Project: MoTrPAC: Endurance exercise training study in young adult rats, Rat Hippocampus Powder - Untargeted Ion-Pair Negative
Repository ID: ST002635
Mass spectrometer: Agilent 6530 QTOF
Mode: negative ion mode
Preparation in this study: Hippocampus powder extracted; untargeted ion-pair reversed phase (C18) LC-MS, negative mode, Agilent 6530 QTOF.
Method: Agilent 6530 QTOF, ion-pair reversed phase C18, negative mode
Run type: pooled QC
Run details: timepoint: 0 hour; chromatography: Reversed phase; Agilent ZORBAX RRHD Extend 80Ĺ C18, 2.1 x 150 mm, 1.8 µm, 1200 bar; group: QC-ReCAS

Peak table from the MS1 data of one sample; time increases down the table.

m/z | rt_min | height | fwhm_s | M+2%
527.958 | 7.94 | 9.9e2 | 9 | -
481.012 | 7.94 | 9.5e2 | 9 | -
778.031 | 8.00 | 9.8e2 | 7 | -
671.075 | 8.02 | 3.5e3 | 7 | -
693.057 | 8.02 | 1.0e3 | 10 | -
1102.108 | 8.02 | 1.0e3 | 6 | -
708.068 | 8.02 | 9.6e2 | 5 | -
732.080 | 8.04 | 2.2e3 | 6 | -
686.086 | 8.04 | 2.1e3 | 8 | -
447.027 | 8.04 | 1.5e3 | 9 | -
1080.125 | 8.04 | 1.5e3 | 5 | -
1095.133 | 8.04 | 1.3e3 | 5 | -
717.068 | 8.04 | 1.3e3 | 6 | -
384.032 | 8.04 | 9.2e2 | 8 | -
362.051 | 8.05 | 3.5e3 | 8 | -
747.090 | 8.05 | 2.1e3 | 6 | -
432.016 | 8.05 | 1.8e3 | 7 | -
817.059 | 8.05 | 1.4e3 | 9 | -
1058.142 | 8.05 | 1.2e3 | 6 | -
1117.118 | 8.05 | 1.1e3 | 5 | -
802.044 | 8.05 | 9.1e2 | 7 | -
1110.145 | 8.07 | 1.1e3 | 3 | -
832.068 | 8.07 | 1.1e3 | 9 | -
525.945 | 8.07 | 9.3e2 | 31 | -
725.108 | 8.09 | 3.1e3 | 6 | -
389.998 | 8.12 | 9.7e2 | 10 | -
559.946 | 8.17 | 8.8e2 | 18 | -
483.961 | 8.24 | 1.1e3 | 29 | -
472.001 | 8.25 | 8.9e2 | 19 | -
383.983 | 8.27 | 9.1e2 | 14 | -
116.929 | 8.39 | 2.4e3 | 8 | -
59.015 | 8.40 | 1.7e3 | 13 | -
358.197 | 8.42 | 1.2e3 | 8 | -
955.972 | 8.45 | 2.6e3 | 5 | -
141.017 | 8.45 | 1.3e3 | 7 | -
1011.310 | 8.52 | 2.4e3 | 12 | -
614.046 | 8.52 | 2.0e3 | 9 | -
537.992 | 8.52 | 1.2e3 | 10 | -
693.008 | 8.52 | 1.0e3 | 9 | -
1054.200 | 8.52 | 1.0e3 | 6 | -
